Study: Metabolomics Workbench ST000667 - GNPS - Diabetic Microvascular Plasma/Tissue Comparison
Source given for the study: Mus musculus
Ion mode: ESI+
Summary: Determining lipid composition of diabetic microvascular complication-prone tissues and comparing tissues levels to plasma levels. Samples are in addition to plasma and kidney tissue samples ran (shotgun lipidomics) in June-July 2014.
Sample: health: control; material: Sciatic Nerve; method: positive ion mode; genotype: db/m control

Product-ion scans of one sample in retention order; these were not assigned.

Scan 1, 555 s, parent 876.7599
|M/Z|rel. int. [%]|
|:-:|:-:|
|876.750|100|
|603.494|25|
|577.512|24|
|841.719|18|
|691.649|12|
|563.498|12|
|859.724|10|
|575.499|8|
|591.502|6|
|605.510|5|
|617.502|4|
|576.490|4|
|549.483|3|
|589.519|3|
|559.464|3|
|682.627|3|
|690.633|2|
|823.711|2|
|589.478|2|
|579.488|2|
|551.498|2|
|601.513|2|
|217.016|2|
|578.485|2|
|561.488|2|
|573.480|2|
|585.482|2|
|631.502|1|

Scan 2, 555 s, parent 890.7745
|M/Z|rel. int. [%]|
|:-:|:-:|
|855.736|100|
|890.771|52|
|575.499|47|
|601.514|43|
|573.484|42|
|599.498|26|
|873.746|19|
|577.511|9|
|837.724|7|
|603.529|7|
|591.489|5|
|617.504|4|
|593.505|3|
|619.518|3|
|261.220|2|
|339.288|2|
|576.500|2|
|590.481|2|
|263.236|1|
|592.499|1|
|618.510|1|
|337.272|1|

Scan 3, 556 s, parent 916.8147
|M/Z|rel. int. [%]|
|:-:|:-:|
|881.752|100|
|601.515|43|
|599.499|35|
|899.762|13|
|603.530|6|
|617.508|5|
|863.743|4|
|619.521|4|
|339.287|1|
|627.529|1|
|337.273|1|
|525.464|1|
|261.221|1|

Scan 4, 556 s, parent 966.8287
|M/Z|rel. int. [%]|
|:-:|:-:|
|948.813|100|
|548.534|20|
|264.268|10|
|530.532|8|
|931.777|5|
|884.681|4|
|566.546|3|
|906.563|3|
|603.531|3|
|568.552|2|
|903.654|2|
|532.539|2|
|649.516|2|
|945.775|1|
|931.741|1|
|906.717|1|
|184.074|1|
|550.557|1|
|575.495|1|
|540.526|1|
|949.759|1|

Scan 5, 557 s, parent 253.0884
|M/Z|rel. int. [%]|
|:-:|:-:|
|195.036|100|
|116.969|76|
|59.064|42|
|253.089|13|
|134.978|7|
|88.938|3|
|114.952|3|
|152.989|3|

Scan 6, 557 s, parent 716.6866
|M/Z|rel. int. [%]|
|:-:|:-:|
|716.686|100|
|59.064|53|
|600.501|5|
|578.519|5|
|460.349|4|
|680.629|4|
|438.363|4|
|599.507|3|

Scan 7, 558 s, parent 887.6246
|M/Z|rel. int. [%]|
|:-:|:-:|
|195.036|100|
|870.721|92|
|614.483|63|
|576.505|56|
|887.625|53|
|590.479|44|
|852.711|36|
|575.500|34|
|613.480|31|
|616.500|24|
|589.479|19|
|588.471|16|
|574.487|16|
|615.498|14|
|573.482|11|
|587.468|8|
|277.214|8|
|596.472|7|
|602.519|7|
|869.727|6|
|116.968|6|
|601.520|5|
|184.073|4|
|572.473|4|
|851.705|4|
|278.219|3|
|812.689|3|
|571.472|3|

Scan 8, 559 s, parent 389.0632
|M/Z|rel. int. [%]|
|:-:|:-:|
|195.036|100|
|116.968|29|
|371.053|17|
|389.063|7|
|134.979|5|
|152.988|2|
|329.011|2|

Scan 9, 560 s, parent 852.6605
|M/Z|rel. int. [%]|
|:-:|:-:|
|195.037|100|
|852.667|48|
|563.500|16|
|561.482|14|
|551.502|13|
|579.463|12|
|577.511|8|
|549.483|6|
|116.969|5|
|535.475|5|
|658.639|4|
|817.714|3|
|835.736|3|
|767.621|3|
|578.479|3|
|835.650|2|
|792.546|2|
|817.747|2|
|607.515|2|
|575.513|2|
|581.510|2|
|816.669|2|
|817.678|1|
|565.513|1|
|547.482|1|
|537.476|1|
|217.019|1|
|770.614|1|

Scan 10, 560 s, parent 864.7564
|M/Z|rel. int. [%]|
|:-:|:-:|
|864.756|100|
|591.494|57|
|577.516|45|
|829.722|42|
|573.485|32|
|551.499|26|
|575.501|21|
|847.729|15|
|565.475|12|
|547.469|11|
|549.484|10|
|590.482|9|
|593.501|8|
|811.710|5|
|592.499|4|
|576.501|4|
|564.468|4|
|550.486|3|
|603.530|3|
|261.221|3|
|589.480|2|
|313.272|2|
|567.492|2|
|279.232|2|
|563.466|2|
|566.481|2|
|619.525|2|
|579.523|1|

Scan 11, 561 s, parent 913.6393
|M/Z|rel. int. [%]|
|:-:|:-:|
|896.734|100|
|195.036|95|
|614.483|54|
|616.499|54|
|913.643|47|
|602.520|46|
|615.493|44|
|878.726|36|
|613.481|33|
|601.514|29|
|600.502|14|
|589.475|10|
|575.498|9|
|599.497|8|
|591.497|8|
|617.508|7|
|277.218|7|
|895.723|6|
|838.698|5|
|116.967|5|
|597.482|5|
|578.513|4|
|595.482|4|
|613.521|4|
|278.219|4|
|618.513|4|
|259.206|3|
|770.586|3|

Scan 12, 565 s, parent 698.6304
|M/Z|rel. int. [%]|
|:-:|:-:|
|698.623|100|
|425.361|51|
|397.329|27|
|579.531|27|
|565.518|23|
|663.615|16|
|411.345|16|
|551.502|7|
|439.375|6|
|593.543|4|
|383.318|4|
|662.611|4|
|453.392|3|
|426.398|3|
|537.489|3|
|340.295|3|
|239.237|3|
|523.466|3|
|427.414|3|
|339.288|2|
|661.623|2|
|399.371|2|
|311.256|1|
|696.362|1|
|616.488|1|
|427.393|1|
|398.376|1|
|312.257|1|

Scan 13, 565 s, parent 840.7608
|M/Z|rel. int. [%]|
|:-:|:-:|
|551.500|100|
|549.485|99|
|840.750|48|
|823.730|20|
|805.718|13|
|567.491|8|
|566.483|3|
|553.506|2|
|313.272|2|
|552.503|2|
|521.446|2|
|575.491|2|
|574.486|1|
|569.445|1|
|239.236|1|
|520.443|1|
|579.527|1|

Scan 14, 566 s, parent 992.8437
|M/Z|rel. int. [%]|
|:-:|:-:|
|974.829|100|
|992.833|83|
|548.536|17|
|264.267|9|
|530.526|4|
|566.547|3|
|576.570|3|
|427.299|2|
|574.548|2|
|532.543|1|
|509.495|1|

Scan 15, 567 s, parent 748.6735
|M/Z|rel. int. [%]|
|:-:|:-:|
|713.639|100|
|748.669|80|
|449.397|39|
|451.410|34|
|731.631|24|
|337.271|22|
|650.503|20|
|577.519|15|
|426.396|14|
|339.286|13|
|731.667|12|
|633.572|10|
|425.396|7|
|647.536|7|
|731.765|6|
|633.608|6|
|337.285|5|
|362.274|5|
|731.555|5|
|184.072|5|
|607.560|4|
|385.267|4|
|657.613|3|
|475.368|3|
|619.543|3|
|339.414|3|
|575.486|3|
|475.391|3|

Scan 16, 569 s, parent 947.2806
|M/Z|rel. int. [%]|
|:-:|:-:|
|947.280|100|
|911.786|29|
|919.730|27|
|59.063|17|
|919.700|15|
|603.531|15|
|601.506|15|
|602.506|14|
|602.534|10|
|619.523|10|
|604.545|10|
|100.111|7|
|619.552|6|
|604.503|6|
|884.755|6|
|618.525|5|
|601.528|5|
|552.521|5|
|929.783|4|
|59.077|4|
|605.552|3|
|604.530|3|
|574.489|3|
|83.088|2|

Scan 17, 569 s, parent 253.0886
|M/Z|rel. int. [%]|
|:-:|:-:|
|195.036|100|
|116.969|83|
|59.064|36|
|253.088|15|
|134.978|5|
|88.937|4|
|152.990|3|
|114.952|3|

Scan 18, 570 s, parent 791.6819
|M/Z|rel. int. [%]|
|:-:|:-:|
|791.681|100|
|606.546|18|
|59.063|7|
|546.453|4|
|493.416|3|
|575.500|3|
|550.472|2|
|520.442|2|
|603.527|2|
|548.473|2|
|605.537|2|
|522.458|2|
|604.520|2|
|602.518|2|
|439.379|2|
|492.405|2|
|549.477|2|
|605.561|2|
|774.609|2|
|774.677|2|
|601.504|1|
|774.646|1|
|518.425|1|
|517.417|1|
|467.409|1|
|519.432|1|
|494.416|1|
|523.459|1|

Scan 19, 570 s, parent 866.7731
|M/Z|rel. int. [%]|
|:-:|:-:|
|577.515|100|
|575.499|47|
|866.769|46|
|549.484|40|
|831.737|16|
|849.748|14|
|593.505|11|
|551.498|11|
|592.496|7|
|579.522|3|
|567.489|3|
|578.520|2|
|591.493|2|
|566.481|2|
|313.272|2|
|547.468|2|
|595.513|2|
|339.288|1|
|594.513|1|
|550.487|1|
|552.500|1|

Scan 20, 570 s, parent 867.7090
|M/Z|rel. int. [%]|
|:-:|:-:|
|867.701|100|
|578.518|97|
|577.515|52|
|576.502|43|
|550.487|32|
|575.498|23|
|549.481|21|
|832.739|18|
|850.751|18|
|552.503|7|
|594.511|6|
|593.502|6|
|551.498|5|
|592.494|2|
|567.488|2|
|579.523|2|
|313.272|2|
|595.514|2|
|339.288|2|
|568.492|1|
|548.469|1|
|611.455|1|
|547.461|1|
|499.352|1|
|814.739|1|
|596.517|1|
|314.278|1|

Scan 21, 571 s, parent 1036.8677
|M/Z|rel. int. [%]|
|:-:|:-:|
|1018.854|100|
|1036.861|38|
|574.552|15|
|592.561|13|
|264.268|4|
|620.591|3|
|610.575|2|
|576.565|2|
|427.301|2|
|562.550|2|
|602.585|1|
|638.599|1|
|399.271|1|
|618.575|1|

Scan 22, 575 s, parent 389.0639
|M/Z|rel. int. [%]|
|:-:|:-:|
|195.035|100|
|116.968|33|
|371.053|18|
|389.061|6|
|134.978|5|
|152.987|2|
|329.008|2|

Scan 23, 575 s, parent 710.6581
|M/Z|rel. int. [%]|
|:-:|:-:|
|675.622|100|
|411.380|30|
|339.286|25|
|710.659|16|
|264.266|8|
|325.273|7|
|439.400|6|
|437.370|6|
|577.513|6|
|493.446|3|
|693.615|3|
|425.401|3|
|311.260|3|
|530.520|3|
|693.642|3|
|252.274|2|
|411.331|2|
|548.540|2|
|109.106|2|
|425.383|2|
|282.275|1|
|577.530|1|
|493.472|1|
|439.425|1|

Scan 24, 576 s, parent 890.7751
|M/Z|rel. int. [%]|
|:-:|:-:|
|890.768|100|
|617.510|90|
|591.495|78|
|577.516|60|
|873.747|34|
|575.501|22|
|593.510|16|
|603.530|15|
|619.525|11|
|571.470|7|
|589.478|5|
|279.231|4|
|595.467|2|
|545.452|2|
|855.736|1|
|619.469|1|
|887.906|1|
|597.483|1|

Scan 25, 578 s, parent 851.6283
|M/Z|rel. int. [%]|
|:-:|:-:|
|769.625|100|
|851.629|37|
|577.518|5|
|834.682|3|
|578.485|2|
|816.660|2|
|551.499|2|
|800.630|1|
|818.626|1|
|549.485|1|
|592.514|1|

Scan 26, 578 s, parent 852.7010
|M/Z|rel. int. [%]|
|:-:|:-:|
|852.703|100|
|579.493|34|
|770.628|26|
|551.500|12|
|547.468|11|
|835.676|5|
|565.499|4|
|581.450|4|
|587.503|4|
|599.499|3|
|533.448|3|
|555.436|2|
|769.627|2|
|507.435|2|
|835.740|2|
|597.489|2|
|553.419|2|
|552.497|1|
|595.464|1|
|593.512|1|
|578.522|1|
|601.515|1|
|537.491|1|
|567.436|1|
|577.515|1|
|505.426|1|
|817.644|1|
|191.179|1|

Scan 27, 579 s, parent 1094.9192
|M/Z|rel. int. [%]|
|:-:|:-:|
|1076.871|100|
|195.036|39|
|900.753|26|
|1077.897|22|
|1059.885|18|
|604.602|8|
|394.404|8|
|264.266|6|
|586.588|5|
|196.040|5|
|116.967|4|
|628.588|3|
|395.399|3|
|603.524|3|
|392.387|2|
|586.527|2|
|1018.855|2|
|1091.369|2|
|813.656|2|
|1091.284|2|
|585.520|2|
|646.621|2|

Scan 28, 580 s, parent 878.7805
|M/Z|rel. int. [%]|
|:-:|:-:|
|878.771|100|
|605.510|60|
|579.493|29|
|577.513|28|
|796.643|27|
|861.745|13|
|591.494|9|
|578.519|4|
|563.495|4|
|607.526|3|
|619.521|3|
|604.531|3|
|565.513|3|
|593.506|3|
|573.485|2|
|551.500|2|
|549.480|2|
|860.762|2|
|559.472|2|
|581.457|2|
|607.462|2|
|845.652|1|
|533.451|1|
|795.642|1|
|545.450|1|
|603.536|1|
|845.683|1|
|337.274|1|

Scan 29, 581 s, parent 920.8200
|M/Z|rel. int. [%]|
|:-:|:-:|
|603.530|100|
|920.810|52|
|885.781|31|
|903.790|12|
|601.517|9|
|605.545|8|
|621.533|6|
|575.503|5|
|629.547|4|
|577.513|4|
|631.564|3|
|619.523|3|
|620.525|3|
|617.516|2|
|647.522|1|
|867.764|1|
|339.287|1|
|607.547|1|
|601.599|1|
|591.525|1|

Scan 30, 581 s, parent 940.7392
|M/Z|rel. int. [%]|
|:-:|:-:|
|940.732|100|
|621.484|15|
|595.468|14|
|311.257|3|
|923.703|3|
|923.748|3|
|905.748|2|
|669.481|2|
|641.506|1|
|603.530|1|
|623.496|1|
|577.520|1|
|267.209|1|
|627.531|1|
|669.501|1|
|615.501|1|
|601.516|1|
|613.479|1|
|285.221|1|
|385.280|1|
|619.535|1|
|629.536|1|
|199.153|1|

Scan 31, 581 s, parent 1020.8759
|M/Z|rel. int. [%]|
|:-:|:-:|
|1002.862|100|
|1020.871|48|
|576.568|13|
|264.268|7|
|558.558|4|
|594.577|3|
|427.302|3|
|604.600|2|
|602.585|2|
|586.591|1|

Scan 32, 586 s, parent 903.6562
|M/Z|rel. int. [%]|
|:-:|:-:|
|821.656|100|
|903.663|27|
|630.506|5|
|603.524|4|
|575.500|4|
|576.505|4|
|606.509|3|
|845.676|3|
|604.530|3|
|605.549|2|
|59.064|2|
|631.530|2|
|629.505|2|
|886.773|1|
|886.732|1|
|603.489|1|
|604.486|1|
|578.521|1|
|854.708|1|
|602.515|1|
|600.511|1|
|195.037|1|
|598.768|1|

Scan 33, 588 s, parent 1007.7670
|M/Z|rel. int. [%]|
|:-:|:-:|
|1007.770|100|
|195.035|11|
|813.779|11|
|849.675|6|
|947.656|5|
|59.063|4|
|813.699|3|
|771.651|2|
|821.657|2|
|813.644|2|
|925.760|2|
|771.616|2|
|1004.631|1|
|847.670|1|
|847.711|1|
|259.062|1|
|990.862|1|
|848.688|1|
|813.592|1|
|116.969|1|
|619.378|1|
|578.591|1|
|182.195|1|
|1004.470|1|
|947.698|1|
|771.753|1|
|184.076|1|
|59.077|1|

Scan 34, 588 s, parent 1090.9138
|M/Z|rel. int. [%]|
|:-:|:-:|
|1072.901|100|
|1090.907|63|
|646.606|15|
|628.598|14|
|264.268|3|
|427.302|3|
|1073.900|2|
|664.620|2|
|630.611|2|
|1055.890|2|
|616.595|2|
|1046.887|1|
|648.624|1|

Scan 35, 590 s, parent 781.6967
|M/Z|rel. int. [%]|
|:-:|:-:|
|781.694|100|
|521.453|12|
|59.063|11|
|495.438|8|
|493.424|8|
|549.486|7|
|523.474|4|
|577.516|3|
|601.568|2|
|467.399|1|
|508.439|1|
|211.206|1|
|536.466|1|
|549.517|1|
|551.495|1|
|509.445|1|
|467.419|1|
|506.418|1|
|495.398|1|
|708.655|1|
|481.422|1|
|619.587|1|
|237.219|1|
|550.485|1|
|506.436|1|
|746.623|1|

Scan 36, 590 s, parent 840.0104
|M/Z|rel. int. [%]|
|:-:|:-:|
|580.526|100|
|579.529|61|
|552.504|50|
|774.536|47|
|578.512|38|
|762.502|37|
|579.506|33|
|822.707|28|
|551.490|27|
|550.480|21|
|771.645|20|
|565.485|19|
|577.513|17|
|549.482|14|
|566.484|14|
|548.477|12|
|809.677|11|
|792.554|10|
|578.534|10|
|523.449|10|
|549.503|9|
|822.758|8|
|821.690|8|
|792.538|8|
|578.654|7|
|552.492|7|
|522.512|7|
|542.496|5|

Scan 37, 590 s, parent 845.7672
|M/Z|rel. int. [%]|
|:-:|:-:|
|828.704|100|
|574.483|79|
|548.471|78|
|573.480|54|
|547.463|52|
|576.501|32|
|572.469|31|
|600.499|27|
|549.477|25|
|546.454|24|
|550.483|24|
|575.493|21|
|599.491|19|
|571.462|16|
|577.507|12|
|545.449|12|
|59.063|11|
|602.514|11|
|551.494|9|
|604.525|9|
|660.592|8|
|601.507|8|
|578.512|7|
|810.687|7|
|603.520|6|
|570.453|5|
|598.485|5|
|184.073|5|

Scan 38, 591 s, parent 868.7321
|M/Z|rel. int. [%]|
|:-:|:-:|
|868.730|100|
|597.482|99|
|571.467|96|
|573.482|92|
|851.704|89|
|599.497|32|
|833.695|17|
|261.221|13|
|569.453|8|
|865.938|7|
|575.498|6|
|263.237|6|
|337.273|6|
|311.258|6|
|317.247|6|
|523.449|4|
|547.468|4|
|237.221|4|
|601.510|3|
|243.211|3|
|335.256|3|
|135.117|3|
|615.494|2|
|121.102|2|
|149.132|2|
|497.433|2|
|245.227|2|
|163.148|2|

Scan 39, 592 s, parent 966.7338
|M/Z|rel. int. [%]|
|:-:|:-:|
|772.646|100|
|621.490|33|
|771.643|13|
|217.014|7|
|695.497|4|
|603.543|4|
|218.020|4|
|623.497|4|
|949.782|3|
|669.540|3|
|949.624|3|
|949.716|3|
|575.485|3|
|949.755|2|
|665.493|2|
|339.296|2|
|615.514|2|
|798.656|2|
|931.768|2|
|772.725|2|
|623.526|2|
|597.489|2|
|772.389|1|
|311.235|1|
|669.529|1|
|650.509|1|
|649.499|1|
|649.519|1|

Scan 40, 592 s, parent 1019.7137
|M/Z|rel. int. [%]|
|:-:|:-:|
|195.036|100|
|1019.722|78|
|116.969|5|
|825.688|5|
|825.671|2|
|152.990|1|
|847.675|1|
|134.979|1|
|671.499|1|
|929.773|1|

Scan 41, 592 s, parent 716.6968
|M/Z|rel. int. [%]|
|:-:|:-:|
|716.698|100|
|601.513|16|
|59.063|15|
|575.512|6|
|699.594|5|
|601.486|3|

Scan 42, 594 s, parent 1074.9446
|M/Z|rel. int. [%]|
|:-:|:-:|
|1056.905|100|
|630.615|16|
|612.604|9|
|264.268|6|
|648.623|2|
|614.620|1|

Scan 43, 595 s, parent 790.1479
|M/Z|rel. int. [%]|
|:-:|:-:|
|605.539|100|
|492.504|56|
|772.734|52|
|184.072|46|
|772.782|26|
|604.515|15|
|490.482|7|

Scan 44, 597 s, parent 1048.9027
|M/Z|rel. int. [%]|
|:-:|:-:|
|1030.889|100|
|1048.899|41|
|604.597|13|
|264.268|6|
|586.585|5|
|630.611|4|
|632.629|2|
|622.608|2|
|427.302|2|
|614.616|1|
|612.600|1|

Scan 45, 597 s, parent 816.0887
|M/Z|rel. int. [%]|
|:-:|:-:|
|184.073|100|
|518.526|36|
|399.378|13|

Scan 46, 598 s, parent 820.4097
|M/Z|rel. int. [%]|
|:-:|:-:|
|548.473|100|
|547.470|48|
|522.458|44|
|574.488|43|
|521.454|26|
|576.504|19|
|549.477|17|
|546.458|17|
|573.485|16|
|520.442|14|
|575.497|13|
|802.694|10|
|602.519|10|
|545.454|8|
|523.461|7|
|519.437|7|
|550.490|4|
|601.515|3|
|577.508|3|
|803.697|3|
|603.524|2|
|237.222|2|
|263.237|2|
|784.680|2|
|524.476|2|
|264.240|1|
|817.085|1|
|604.534|1|

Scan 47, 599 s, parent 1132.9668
|M/Z|rel. int. [%]|
|:-:|:-:|
|1132.966|100|
|1056.909|18|
|1096.894|14|
|630.613|5|
|1074.949|3|
|1097.927|2|
|648.614|2|
|1074.907|1|
|935.869|1|
|612.610|1|
|427.308|1|
|844.708|1|
|282.273|1|
|849.686|1|
|59.063|1|
|632.648|1|

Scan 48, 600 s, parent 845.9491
|M/Z|rel. int. [%]|
|:-:|:-:|
|574.485|100|
|548.470|85|
|573.481|76|
|547.467|64|
|828.707|62|
|600.501|53|
|572.471|33|
|550.488|31|
|546.456|29|
|599.499|29|
|602.518|21|
|549.482|20|
|571.468|18|
|576.501|17|
|545.453|17|
|810.698|13|
|575.498|10|
|601.515|8|
|263.237|8|
|843.022|7|
|311.257|5|
|237.221|5|
|261.221|4|
|264.240|4|
|312.261|3|
|337.272|3|
|245.226|3|
|262.224|2|

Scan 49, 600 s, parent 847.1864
|M/Z|rel. int. [%]|
|:-:|:-:|
|575.491|100|
|574.487|86|
|549.476|72|
|548.472|67|
|829.713|37|
|573.481|36|
|547.466|29|
|601.507|26|
|600.504|18|
|550.487|12|
|572.473|12|
|551.491|11|
|546.456|9|
|603.521|7|
|577.506|6|
|576.501|6|
|811.701|5|
|602.516|5|
|599.498|5|
|545.451|3|
|571.468|3|
|844.019|3|
|263.235|3|
|264.239|2|
|237.221|2|
|261.220|2|
|311.257|1|
|238.225|1|

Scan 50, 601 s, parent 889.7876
|M/Z|rel. int. [%]|
|:-:|:-:|
|578.522|100|
|577.514|74|
|872.734|69|
|576.502|33|
|604.533|32|
|854.716|13|
|575.504|12|
|603.530|12|
|59.064|10|
|661.427|8|
|604.583|8|
|574.495|8|
|635.408|8|
|606.557|7|
|616.483|6|
|602.526|6|
|592.487|6|
|547.479|6|
|871.757|5|
|609.388|5|
|828.722|5|
|618.498|4|
|590.486|4|
|589.490|4|
|615.484|4|
|704.669|4|
|278.209|4|
|614.469|4|

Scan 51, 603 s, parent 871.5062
|M/Z|rel. int. [%]|
|:-:|:-:|
|573.484|100|
|599.500|75|
|574.488|46|
|600.505|39|
|854.726|31|
|853.723|21|
|575.500|20|
|571.470|15|
|576.504|12|
|572.473|10|
|597.485|7|
|598.489|5|
|263.238|4|
|601.516|4|
|836.716|4|
|602.518|3|
|835.712|3|
|261.222|3|
|337.274|2|
|868.954|2|
|311.258|2|
|237.222|2|
|245.227|1|
|135.118|1|
|121.103|1|
|319.263|1|
